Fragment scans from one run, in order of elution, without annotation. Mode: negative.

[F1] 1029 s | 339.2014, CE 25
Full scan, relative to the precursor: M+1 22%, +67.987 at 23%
vs (over 50%): 339.2007
m (5 to 20%): 216.1777
w (up to 5%): 269.7501

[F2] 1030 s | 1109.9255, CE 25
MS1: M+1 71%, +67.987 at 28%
vs (over 50%): 168.0429	765.6289	1049.8998
s (20 to 50%): 283.2658	466.1172	779.6444
m (5 to 20%): 78.9583	242.7269	248.7484	269.2491	302.2991	337.8682	478.1251	563.4112

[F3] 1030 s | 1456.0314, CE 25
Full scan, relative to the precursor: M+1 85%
vs (over 50%): 281.2495
s (20 to 50%): 78.9582	152.9954	417.2424	699.5002
m (5 to 20%): 279.2343	283.2654	435.2531	1456.0269
w (up to 5%): 96.9687	255.2338	282.2535	419.2589	835.4933

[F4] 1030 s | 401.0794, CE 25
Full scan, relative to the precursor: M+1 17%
vs (over 50%): 112.9850	331.1106	357.0904
s (20 to 50%): 313.0992

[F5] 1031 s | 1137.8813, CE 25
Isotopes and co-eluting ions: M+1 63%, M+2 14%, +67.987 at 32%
vs (over 50%): 112.9849
m (5 to 20%): 142.9316	183.8859	271.9457

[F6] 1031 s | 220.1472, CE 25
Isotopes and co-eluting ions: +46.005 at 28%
vs (over 50%): 220.1473
m (5 to 20%): 84.9900	129.8668	159.8941	187.8893	216.1042

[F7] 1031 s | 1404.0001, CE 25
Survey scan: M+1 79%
vs (over 50%): 255.2338	281.2495
s (20 to 50%): 78.9582	152.9955	391.2270	673.4837
m (5 to 20%): 409.2380	417.2433	1404.0062
w (up to 5%): 96.9686	253.2178	283.2645	729.5148	809.4790

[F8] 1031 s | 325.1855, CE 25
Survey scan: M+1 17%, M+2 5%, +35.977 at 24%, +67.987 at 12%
vs (over 50%): 325.1854
m (5 to 20%): 189.0079
w (up to 5%): 134.0230	190.1137	216.0105

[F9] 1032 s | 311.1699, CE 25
vs (over 50%): 174.9559	311.1694
m (5 to 20%): 146.9607
w (up to 5%): 82.0418	223.0389	241.0510	242.9434	251.0929	267.0318

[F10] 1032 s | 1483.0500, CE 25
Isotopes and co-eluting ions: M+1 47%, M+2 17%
vs (over 50%): 78.9582	152.9958	281.2492
s (20 to 50%): 279.2330	283.2650	1353.6787
m (5 to 20%): 165.9037	421.8262	658.1568	842.5975

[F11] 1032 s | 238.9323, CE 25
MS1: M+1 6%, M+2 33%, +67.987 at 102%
vs (over 50%): 102.9561
m (5 to 20%): 112.9852	171.1030	195.1387
w (up to 5%): 111.0079	171.0649	223.0294

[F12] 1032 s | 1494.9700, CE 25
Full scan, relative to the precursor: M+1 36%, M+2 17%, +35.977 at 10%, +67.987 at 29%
vs (over 50%): 255.2334	281.2482
s (20 to 50%): 152.9936	476.4515	1472.5968

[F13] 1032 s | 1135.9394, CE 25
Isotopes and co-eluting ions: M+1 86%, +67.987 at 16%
vs (over 50%): 1075.9177
s (20 to 50%): 88.9396	114.1114	168.0434	217.8430	281.2503	295.2666	374.0610	752.8463	779.6318	793.6544
m (5 to 20%): 100.0503

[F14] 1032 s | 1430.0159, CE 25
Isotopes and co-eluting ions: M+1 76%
vs (over 50%): 152.9955	281.2496
s (20 to 50%): 78.9582	255.2338	417.2427
m (5 to 20%): 253.2175	282.2523	283.2655	391.2273	409.2379	435.2530	673.4833	699.5011	1430.0126

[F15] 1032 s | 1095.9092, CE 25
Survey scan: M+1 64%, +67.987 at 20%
vs (over 50%): 1035.8849
s (20 to 50%): 168.0428	281.2502	283.2656	751.6174	753.6362
m (5 to 20%): 78.9583	254.2209	255.2343	259.1238	301.9038	418.7180	706.4665	779.6474

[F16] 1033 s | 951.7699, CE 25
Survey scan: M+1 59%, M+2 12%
vs (over 50%): 88.6211	132.6692	175.6566	469.4609	608.1685	793.2953

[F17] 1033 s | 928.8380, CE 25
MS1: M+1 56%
vs (over 50%): 89.0711	112.9846	211.9237	253.2197	255.2350

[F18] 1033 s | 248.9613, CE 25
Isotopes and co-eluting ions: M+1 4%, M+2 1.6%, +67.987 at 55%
vs (over 50%): 112.9849
w (up to 5%): 180.9733

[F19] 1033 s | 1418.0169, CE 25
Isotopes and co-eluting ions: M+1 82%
vs (over 50%): 152.9953	255.2338	281.2498
s (20 to 50%): 78.9582	269.2499	391.2260	673.4828	687.5058	1418.0056
m (5 to 20%): 295.2652	405.2430	409.2376	417.2425	423.2537

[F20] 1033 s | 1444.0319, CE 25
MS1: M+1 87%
vs (over 50%): 152.9954	281.2495
s (20 to 50%): 78.9580	255.2341	417.2413
m (5 to 20%): 267.2341	269.2507	283.2647	295.2647	301.8987	391.2275	687.4996	699.5067	1444.0276

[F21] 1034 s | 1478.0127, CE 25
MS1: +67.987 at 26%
vs (over 50%): 281.2490
s (20 to 50%): 857.4772	1478.0062
m (5 to 20%): 152.9954	233.8700	257.0458	301.9472	417.2423	1172.6915

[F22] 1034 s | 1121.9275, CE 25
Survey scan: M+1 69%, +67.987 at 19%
vs (over 50%): 281.2497	779.6535	1061.8965
s (20 to 50%): 78.9581	168.0428	206.7550	283.2655	367.3306	395.1450	1008.7242

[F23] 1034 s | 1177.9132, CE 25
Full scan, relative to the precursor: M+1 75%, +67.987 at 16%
vs (over 50%): 112.9849
m (5 to 20%): 213.0056	283.1921	389.4639	650.5082	734.9725	964.5121

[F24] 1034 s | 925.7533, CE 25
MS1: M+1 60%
vs (over 50%): 81.0052	110.0091	135.9444	188.8643	203.2343	326.1489	350.3061

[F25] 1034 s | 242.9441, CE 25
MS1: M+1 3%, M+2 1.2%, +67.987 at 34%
vs (over 50%): 174.9559
s (20 to 50%): 146.9607
w (up to 5%): 189.0081

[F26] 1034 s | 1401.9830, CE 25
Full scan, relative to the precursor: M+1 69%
vs (over 50%): 152.9952	253.2172	255.2343	281.2501
s (20 to 50%): 78.9583	389.2108	391.2289	671.4756	673.4749
m (5 to 20%): 254.2209	417.2460	533.6796	1136.7627	1401.9709

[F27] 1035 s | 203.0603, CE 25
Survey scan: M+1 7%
vs (over 50%): 161.0130
s (20 to 50%): 203.0600
m (5 to 20%): 114.9380	118.9658	158.9974	160.8925
w (up to 5%): 85.9727	113.1130	116.9388	127.0823	156.9981	158.9279	175.0638

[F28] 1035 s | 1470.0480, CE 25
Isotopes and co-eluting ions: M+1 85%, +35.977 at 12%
vs (over 50%): 152.9956	281.2498
s (20 to 50%): 78.9582	295.2641	417.2441
m (5 to 20%): 366.4220	713.5088	875.6736	962.3252	1332.3364

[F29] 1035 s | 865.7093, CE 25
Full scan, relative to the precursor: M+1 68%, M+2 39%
vs (over 50%): 103.4093	154.3653	259.6259	504.7603	512.3782	700.3906

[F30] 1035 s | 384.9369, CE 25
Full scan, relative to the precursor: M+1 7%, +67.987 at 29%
vs (over 50%): 112.9851
s (20 to 50%): 180.9730
m (5 to 20%): 99.2612	109.1770	111.3049	112.2870	127.7580	138.6009	148.6962	306.1895

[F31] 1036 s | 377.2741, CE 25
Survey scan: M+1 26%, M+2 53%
vs (over 50%): 126.4297	138.4622	193.3275	229.9699	241.5958	368.6037

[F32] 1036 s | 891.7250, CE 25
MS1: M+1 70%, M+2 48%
vs (over 50%): 301.8999
s (20 to 50%): 228.2243	248.9185	268.1366	477.1262

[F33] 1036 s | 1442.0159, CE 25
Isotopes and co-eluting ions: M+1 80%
vs (over 50%): 152.9955	281.2488
s (20 to 50%): 190.2169	231.2179	267.2339	372.0991	603.5712	827.4586
m (5 to 20%): 111.9978	335.0647	417.2425

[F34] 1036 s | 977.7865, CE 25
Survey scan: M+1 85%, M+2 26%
vs (over 50%): 104.8461	118.0081	192.9702	216.8444	217.8347	219.2395	219.2626	318.1501	402.4073	511.8432	528.4705

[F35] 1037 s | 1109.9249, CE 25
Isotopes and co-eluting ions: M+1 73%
vs (over 50%): 1049.9060
s (20 to 50%): 168.0426	281.2485	283.2657	765.6331	767.6435
m (5 to 20%): 78.9584	301.9519	305.8553	657.9714	753.6331	781.6675

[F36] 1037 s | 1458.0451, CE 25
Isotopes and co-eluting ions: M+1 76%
vs (over 50%): 281.2496
s (20 to 50%): 78.9583	152.9956	283.2648	417.2410
m (5 to 20%): 255.2350	282.2532	309.2819	419.2581	435.2567	437.2682	699.5010	701.5085	1458.0619

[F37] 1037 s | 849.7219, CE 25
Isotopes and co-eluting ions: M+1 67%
vs (over 50%): 81.9064	228.7798	284.7120	287.8406	564.8165	649.7733

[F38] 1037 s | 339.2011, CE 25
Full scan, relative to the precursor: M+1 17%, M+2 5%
vs (over 50%): 339.2008
w (up to 5%): 205.9460	219.9858	223.2729	276.8704	293.3068

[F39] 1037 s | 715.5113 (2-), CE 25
vs (over 50%): 281.2495
s (20 to 50%): 255.2342	283.2646
m (5 to 20%): 152.9956	281.2825	282.2517	391.2269	417.2415	419.2576
w (up to 5%): 75.4245	79.8687	216.8077	282.6700	1004.1676

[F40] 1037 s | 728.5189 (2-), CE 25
vs (over 50%): 281.2494
m (5 to 20%): 152.9955	282.2553	283.2633	309.2808	417.2422	419.2578
w (up to 5%): 89.8730	127.8826	194.6059	218.1791	253.2172	336.7974

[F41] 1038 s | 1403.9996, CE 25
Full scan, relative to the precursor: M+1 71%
vs (over 50%): 255.2336	281.2498
s (20 to 50%): 78.9581	152.9955	391.2278	673.4830
m (5 to 20%): 253.2183	255.2622	256.2369	301.9024	409.2358	417.2437	1403.9882
w (up to 5%): 95.9916

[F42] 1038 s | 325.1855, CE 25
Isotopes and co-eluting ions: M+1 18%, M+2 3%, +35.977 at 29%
vs (over 50%): 325.1855
w (up to 5%): 98.3659	184.2561	210.1672	224.4603

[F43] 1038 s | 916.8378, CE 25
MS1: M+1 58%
vs (over 50%): 145.7160	215.2191	338.0467
s (20 to 50%): 86.6692	105.5083	339.0624

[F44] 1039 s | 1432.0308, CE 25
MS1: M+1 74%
vs (over 50%): 152.9954	255.2339	281.2497	283.2649
s (20 to 50%): 78.9582	391.2268	419.2573	673.4835	701.5134	1432.0402
m (5 to 20%): 282.2532	409.2394	417.2418	437.2710

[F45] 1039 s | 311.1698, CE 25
vs (over 50%): 174.9559	311.1696
m (5 to 20%): 146.9613
w (up to 5%): 158.9770	223.0418	242.9451

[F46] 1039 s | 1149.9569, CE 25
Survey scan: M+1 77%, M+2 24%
vs (over 50%): 309.2809	779.6495	1089.9370
s (20 to 50%): 91.0331	168.0430	283.9926	317.7477	406.3918	482.7784	833.8934

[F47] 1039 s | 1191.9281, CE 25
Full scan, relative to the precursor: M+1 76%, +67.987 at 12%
vs (over 50%): 112.9850
m (5 to 20%): 163.0786	216.1725	247.8831	448.9510

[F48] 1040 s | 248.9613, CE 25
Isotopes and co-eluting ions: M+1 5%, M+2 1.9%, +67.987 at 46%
vs (over 50%): 112.9849
w (up to 5%): 180.9729

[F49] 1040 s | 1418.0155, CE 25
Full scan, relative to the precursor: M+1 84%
vs (over 50%): 152.9957	255.2328	269.2512	281.2495
s (20 to 50%): 78.9583	286.7193	365.7097	391.2293	456.4576	673.4883

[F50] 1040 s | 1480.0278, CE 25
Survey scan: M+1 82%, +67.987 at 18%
vs (over 50%): 281.2502
s (20 to 50%): 152.9957	283.2661
m (5 to 20%): 78.9578	240.1486	282.2539	394.2164	417.2424	524.9041	569.3206	585.2513	820.7902	857.4686	1310.1136

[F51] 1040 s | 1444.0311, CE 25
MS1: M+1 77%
vs (over 50%): 152.9950	281.2492
s (20 to 50%): 78.9582	217.0171	255.2356	417.2420
m (5 to 20%): 181.0503	267.2336	322.6689	517.8268	545.0236

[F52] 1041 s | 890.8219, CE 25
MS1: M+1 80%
vs (over 50%): 255.2354
s (20 to 50%): 222.0316	606.7504	629.7642	652.5161	660.2463	722.4304

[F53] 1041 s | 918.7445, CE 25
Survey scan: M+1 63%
vs (over 50%): 178.8939	217.8437	218.2676	476.1525	679.0270

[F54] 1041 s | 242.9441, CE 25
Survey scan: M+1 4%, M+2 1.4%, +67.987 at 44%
vs (over 50%): 174.9559
s (20 to 50%): 146.9608
w (up to 5%): 148.9571	189.0080

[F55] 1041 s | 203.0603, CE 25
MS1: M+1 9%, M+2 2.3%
vs (over 50%): 161.0129
s (20 to 50%): 203.0605
m (5 to 20%): 114.9380	118.9660	156.9994	160.8929
w (up to 5%): 115.9202	116.9276	116.9380	137.0914	158.9281	158.9971	201.0449

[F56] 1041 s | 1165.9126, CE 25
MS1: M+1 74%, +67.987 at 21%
vs (over 50%): 112.9848
m (5 to 20%): 984.5201
w (up to 5%): 105.1181	111.1091	114.0812	116.8931	251.7872	355.2650	459.1379

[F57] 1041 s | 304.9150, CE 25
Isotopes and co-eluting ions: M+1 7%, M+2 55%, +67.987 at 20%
vs (over 50%): 174.9559
m (5 to 20%): 146.9606
w (up to 5%): 76.6818	102.1608	111.5364	182.2459	235.2062

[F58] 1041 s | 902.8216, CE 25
vs (over 50%): 87.9387	243.8509	341.1739	392.4478	767.2698	809.7770

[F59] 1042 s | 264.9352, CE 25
vs (over 50%): 112.9849
m (5 to 20%): 96.9596	240.0715

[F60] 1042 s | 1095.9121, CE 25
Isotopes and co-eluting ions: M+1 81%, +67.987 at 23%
vs (over 50%): 1035.8895
s (20 to 50%): 90.1227	281.2512	283.2664	445.0399	751.6116	995.8988

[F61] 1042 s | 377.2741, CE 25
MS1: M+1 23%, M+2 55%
vs (over 50%): 81.9993	103.7072

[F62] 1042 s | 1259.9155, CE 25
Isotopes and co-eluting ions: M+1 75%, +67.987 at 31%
vs (over 50%): 112.9849
m (5 to 20%): 149.0780	180.9733	230.9092	246.9369	302.2593	344.0497	514.0151	803.0092	951.8763

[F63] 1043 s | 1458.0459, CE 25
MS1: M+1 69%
vs (over 50%): 152.9957	281.2496
s (20 to 50%): 78.9583	283.2653	417.2445
m (5 to 20%): 215.1437	255.2341	282.2526	418.2447	419.2549	435.2545	699.5009	701.5148	1458.0359

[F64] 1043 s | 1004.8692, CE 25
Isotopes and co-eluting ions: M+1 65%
vs (over 50%): 86.3480	100.5243	126.0219	150.2010	329.7053	983.6390

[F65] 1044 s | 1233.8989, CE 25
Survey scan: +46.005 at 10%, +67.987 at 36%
vs (over 50%): 112.9850
m (5 to 20%): 80.9066	110.0704	172.1660	192.2100	342.2288	497.0206

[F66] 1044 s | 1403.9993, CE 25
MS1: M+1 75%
vs (over 50%): 152.9957	255.2336
s (20 to 50%): 78.9582	281.2498	391.2254	673.4865
m (5 to 20%): 76.0333	256.2343	409.2395	417.2423	589.0674	1344.7363	1403.9951
w (up to 5%): 196.8992

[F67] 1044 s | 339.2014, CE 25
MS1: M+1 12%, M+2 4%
vs (over 50%): 339.2012
w (up to 5%): 132.0207	134.9767	151.9845	202.9649	271.2296	317.7855

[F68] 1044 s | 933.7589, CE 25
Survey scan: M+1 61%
vs (over 50%): 79.6361	142.9924	216.8156	273.4204

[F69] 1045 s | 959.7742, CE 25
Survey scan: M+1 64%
vs (over 50%): 201.0961	314.7012	627.3107	893.5986

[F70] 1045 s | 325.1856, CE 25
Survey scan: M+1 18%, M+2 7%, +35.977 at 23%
vs (over 50%): 325.1853
w (up to 5%): 169.9712	189.0072	194.0097	213.0490

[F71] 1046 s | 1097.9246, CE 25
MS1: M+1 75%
vs (over 50%): 283.2652	753.6310	1037.9027
s (20 to 50%): 168.0428
m (5 to 20%): 78.9584	255.2346	781.6611
w (up to 5%): 119.8556	312.9117	581.5731	1038.8900

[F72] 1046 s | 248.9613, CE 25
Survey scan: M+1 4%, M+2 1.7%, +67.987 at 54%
vs (over 50%): 112.9850
w (up to 5%): 180.9729

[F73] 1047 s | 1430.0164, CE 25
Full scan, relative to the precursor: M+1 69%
vs (over 50%): 152.9954	281.2492
s (20 to 50%): 78.9582	255.2339	417.2437
m (5 to 20%): 216.0088	253.2182	253.9137	282.2533	283.2593	435.2506	673.4860	995.8090	1430.0059

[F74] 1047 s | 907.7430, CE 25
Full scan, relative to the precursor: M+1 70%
vs (over 50%): 93.9855	118.0273	139.8636	196.0538	214.8963	216.8680	254.0847	378.2802	511.5242	622.1541	654.3881	693.6956

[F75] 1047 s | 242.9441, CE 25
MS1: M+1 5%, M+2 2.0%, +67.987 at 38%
vs (over 50%): 174.9559
s (20 to 50%): 146.9608
w (up to 5%): 148.9567	189.0083

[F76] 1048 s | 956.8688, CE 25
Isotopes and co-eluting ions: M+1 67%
vs (over 50%): 281.2491
s (20 to 50%): 713.0117	782.3005
m (5 to 20%): 81.0561

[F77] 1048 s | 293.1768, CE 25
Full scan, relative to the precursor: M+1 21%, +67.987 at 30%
vs (over 50%): 157.0120	221.1554	236.1061	293.1796
s (20 to 50%): 89.0235	220.1475
m (5 to 20%): 167.8988

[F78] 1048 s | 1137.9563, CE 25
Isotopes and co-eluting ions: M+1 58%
vs (over 50%): 283.2668	1077.9347
s (20 to 50%): 90.0478	168.0432	204.8257	508.7049	779.6422

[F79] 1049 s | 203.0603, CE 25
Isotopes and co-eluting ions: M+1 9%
vs (over 50%): 161.0129
s (20 to 50%): 203.0599
m (5 to 20%): 114.9380	118.9652	156.9992	160.8923
w (up to 5%): 158.9293	158.9967	168.0805	201.0441

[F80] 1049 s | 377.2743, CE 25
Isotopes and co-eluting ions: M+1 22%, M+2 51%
vs (over 50%): 84.1697	104.9531	110.8467	256.6223

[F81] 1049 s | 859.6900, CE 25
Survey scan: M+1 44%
vs (over 50%): 799.6714
s (20 to 50%): 168.0431
m (5 to 20%): 79.7741	111.5110	209.2033

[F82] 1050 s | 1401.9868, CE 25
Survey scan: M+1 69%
vs (over 50%): 152.9958	253.2196	255.2339	281.2496
s (20 to 50%): 78.9581	115.9936	254.2213	354.9079	389.2132	391.2291	673.4846	1273.0021

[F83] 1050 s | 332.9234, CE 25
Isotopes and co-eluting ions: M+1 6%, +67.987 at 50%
vs (over 50%): 112.9849
m (5 to 20%): 153.1149	203.1780	265.1489	301.9075

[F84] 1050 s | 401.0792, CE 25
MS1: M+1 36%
vs (over 50%): 112.9852	313.0993	331.1107	357.0905
s (20 to 50%): 124.0372	141.9335	174.1077
m (5 to 20%): 117.9435

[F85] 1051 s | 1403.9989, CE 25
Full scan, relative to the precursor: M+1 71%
vs (over 50%): 152.9952	255.2332	281.2509
s (20 to 50%): 78.9580	391.2274	673.4855
m (5 to 20%): 171.1756	358.1147	409.2383	475.1068	1329.9408	1403.9844

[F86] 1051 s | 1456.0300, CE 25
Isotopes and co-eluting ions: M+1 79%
vs (over 50%): 281.2495
s (20 to 50%): 152.9957	417.2434	699.5011
m (5 to 20%): 78.9582	216.0968	279.2350	282.2524	283.2653	324.1742	343.0518	435.2539	519.0451	1456.0087

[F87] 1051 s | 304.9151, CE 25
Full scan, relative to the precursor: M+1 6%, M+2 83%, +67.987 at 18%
vs (over 50%): 174.9560
m (5 to 20%): 146.9612
w (up to 5%): 94.4404	117.2041	138.8786

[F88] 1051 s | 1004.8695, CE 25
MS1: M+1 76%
vs (over 50%): 217.8402	385.1429

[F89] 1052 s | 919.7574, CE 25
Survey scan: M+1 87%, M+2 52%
vs (over 50%): 141.0463	151.0696	518.6725	600.0699	741.6066

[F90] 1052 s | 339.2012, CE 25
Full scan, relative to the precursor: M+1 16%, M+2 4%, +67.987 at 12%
vs (over 50%): 339.2006
m (5 to 20%): 134.9767	202.9650
w (up to 5%): 78.0758	81.0962	148.0910	216.8139

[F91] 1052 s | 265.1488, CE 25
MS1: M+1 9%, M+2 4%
vs (over 50%): 265.1485
s (20 to 50%): 112.9848
m (5 to 20%): 96.9589	147.8904	201.9344

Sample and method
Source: Homo sapiens
Instrument: ABI Sciex 6600 TripleTOF
Study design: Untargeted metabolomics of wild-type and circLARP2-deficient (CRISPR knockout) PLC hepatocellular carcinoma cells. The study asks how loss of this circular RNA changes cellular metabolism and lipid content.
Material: Cultured cells
Genotype: wild type
Strain: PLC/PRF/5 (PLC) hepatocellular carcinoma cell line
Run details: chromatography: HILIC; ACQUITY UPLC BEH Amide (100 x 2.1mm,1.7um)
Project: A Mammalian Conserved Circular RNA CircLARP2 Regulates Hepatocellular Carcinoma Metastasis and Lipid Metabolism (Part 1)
